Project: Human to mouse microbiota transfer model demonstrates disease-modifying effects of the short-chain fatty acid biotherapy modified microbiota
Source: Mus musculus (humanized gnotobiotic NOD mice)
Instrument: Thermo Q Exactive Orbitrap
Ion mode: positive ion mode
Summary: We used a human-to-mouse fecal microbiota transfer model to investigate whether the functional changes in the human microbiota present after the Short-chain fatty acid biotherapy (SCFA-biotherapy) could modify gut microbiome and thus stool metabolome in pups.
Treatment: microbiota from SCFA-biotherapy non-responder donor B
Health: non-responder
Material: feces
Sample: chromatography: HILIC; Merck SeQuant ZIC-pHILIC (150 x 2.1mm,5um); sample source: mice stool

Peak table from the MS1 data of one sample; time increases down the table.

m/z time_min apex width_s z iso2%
173.0925 12.64 2.6e6 28 - -
287.1336 12.64 2.5e6 15 - -
359.1630 12.64 1.9e6 18 - -
117.0679 12.64 1.9e6 14 - -
197.1008 12.64 1.5e6 14 - -
476.3296 12.64 1.3e6 50 - -
341.2632 12.64 1.3e6 17 - -
229.1549 12.64 1.2e6 18 - -
255.1068 12.65 3.7e6 25 - -
379.1715 12.65 1.9e6 41 - -
306.1378 12.65 1.6e6 23 - -
374.1445 12.65 1.3e6 55 - -
219.1064 12.65 1.3e6 16 - -
295.1254 12.67 1.6e6 25 - -
273.1447 12.68 5.4e6 19 - -
289.1393 12.68 4.3e6 26 - -
268.0926 12.68 3.8e6 26 - -
233.1134 12.68 2.6e6 36 - -
138.0528 12.68 2.5e6 15 - -
231.1346 12.68 1.6e6 13 - -
366.1768 12.68 1.6e6 9 - -
422.1662 12.68 1.4e6 8 - -
178.1078 12.70 5.6e6 15 - -
298.1153 12.70 3.6e6 28 - -
236.1133 12.70 3.2e6 23 - -
259.0924 12.70 2.9e6 18 - -
116.0847 12.70 2.7e6 11 - -
245.1135 12.70 2.3e6 35 - -
327.1565 12.70 1.5e6 39 - -
390.1885 12.70 1.2e6 11 - -
116.0384 12.70 1.2e6 7 - -
217.1550 12.70 1.1e6 21 - -
280.1396 12.71 6.1e6 28 - -
257.1373 12.71 3.6e6 22 - -
299.1365 12.71 2.9e6 17 - -
473.2844 12.71 2.2e6 41 - -
311.1233 12.71 2.1e6 27 - -
513.2673 12.71 1.8e6 17 - -
312.1561 12.71 1.5e6 18 - -
222.0977 12.73 3.9e6 45 1 -
116.0546 12.73 2.5e6 7 - -
494.2631 12.73 1.1e6 30 - -
340.1869 12.73 1.1e6 12 - -
475.3261 12.74 4.4e6 108 - -
240.1343 12.74 2.7e6 18 - -
383.1538 12.74 2.1e6 28 - -
332.1934 12.74 1.4e6 28 - -
294.1815 12.74 1.4e6 18 - -
210.0977 12.74 1.1e6 25 - -
180.0871 12.76 5.7e6 17 - -
398.1563 12.76 3.5e6 15 - -
375.1392 12.78 4.9e6 24 - -
214.1190 12.78 2.2e6 16 - -
284.0995 12.78 1.9e6 20 - -
470.2656 12.78 1.6e6 38 - -
292.1032 12.79 5.6e6 18 - -
292.1394 12.79 3.6e6 36 - -
365.1733 12.79 3.2e6 19 - -
240.1080 12.79 2.7e6 32 - -
186.1130 12.79 1.7e6 16 - -
347.1807 12.79 1.3e6 24 - -
242.1137 12.81 4.2e6 16 - -
246.0975 12.81 3.3e6 37 - -
391.1849 12.81 2.4e6 34 - -
337.1621 12.81 1.9e6 13 - -
143.0818 12.81 1.6e6 20 - -
427.1829 12.81 1.6e6 25 - -
421.1626 12.81 1.2e6 16 - -
198.0878 12.82 5.3e6 21 - -
215.0532 12.82 2.2e6 25 - -
347.2291 12.82 1.9e6 16 - -
411.1741 12.82 1.1e6 13 - -
189.0875 12.84 3.3e6 15 - -
210.1129 12.84 2.1e6 23 - -
223.0817 12.84 1.7e6 31 - -
234.0778 12.85 4.0e6 146 - -
168.9464 12.85 2.3e6 48 - -
317.2187 12.85 2.1e6 22 - -
226.0822 12.85 2.0e6 15 - -
184.0721 12.85 1.8e6 17 - -
221.1218 12.85 1.6e6 27 - -
410.1659 12.87 3.5e6 25 - -
267.0977 12.87 3.2e6 15 - -
375.1761 12.87 2.0e6 25 - -
387.1769 12.87 1.8e6 19 - -
331.1497 12.87 1.4e6 12 - -
258.0859 12.87 1.2e6 12 - -
253.1186 12.87 1.1e6 28 - -
397.1222 12.88 2.1e6 22 - -
256.1182 12.88 1.8e6 15 - -
234.9181 12.88 1.5e6 40 - -
174.0876 12.90 4.4e6 15 - -
432.1478 12.90 2.0e6 18 - -
322.6723 12.90 1.7e6 8 - -
160.1605 12.91 3.5e6 5 - -
160.0774 12.91 2.1e6 5 - -
201.0763 12.91 1.2e6 15 - -
352.1610 12.93 2.8e6 20 - -
165.0954 12.93 1.8e6 14 - -
129.1024 12.93 1.6e6 25 - -
